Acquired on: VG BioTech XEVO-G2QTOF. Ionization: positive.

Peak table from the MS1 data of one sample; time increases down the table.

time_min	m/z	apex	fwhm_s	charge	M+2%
0.84	433.847	4.8e2	1	-	-
0.84	351.885	6.0e2	1	-	-
0.84	306.954	4.9e2	1	-	-
0.84	638.618	4.2e2	1	-	-
0.84	331.874	9.4e2	1	-	-
0.84	249.042	5.1e2	2	-	-
0.84	448.742	4.2e2	1	-	-
0.84	380.064	7.1e2	2	-	-
0.84	418.021	5.8e2	1	-	-
0.84	280.820	4.5e2	1	-	-
0.84	439.802	4.4e2	1	-	-
0.84	282.815	3.8e2	1	-	-
0.85	211.086	8.5e2	2	-	-
0.85	355.840	5.2e2	1	-	-
0.85	386.731	9.0e2	1	-	-
0.85	195.976	6.5e2	1	-	-
0.85	421.794	4.0e2	1	-	-
0.85	112.896	9.8e2	1	-	-
0.85	261.928	9.2e2	1	-	-
0.85	296.065	6.3e2	1	-	-
0.85	209.958	9.1e2	1	-	-
0.85	223.974	9.2e2	1	-	-
0.85	222.030	9.1e2	1	-	-
0.85	167.022	7.2e2	1	-	-
0.85	161.128	6.0e2	1	-	-
0.85	397.862	3.9e2	1	-	-
0.86	350.771	7.7e2	1	-	-
0.86	175.144	6.8e2	1	-	-
0.86	168.003	3.9e2	1	-	-
0.86	620.638	5.4e2	1	-	-
0.86	338.946	4.6e2	1	-	-
0.86	176.893	4.5e2	1	-	-
0.86	608.798	7.7e2	1	-	-
0.86	116.034	6.7e2	2	-	-
0.86	249.035	6.7e2	2	-	-
0.86	88.040	5.9e2	1	-	-
0.86	176.885	8.2e2	1	-	-
0.86	116.038	4.9e2	1	-	-
0.86	434.923	4.9e2	2	-	-
0.86	87.045	4.2e2	1	-	-
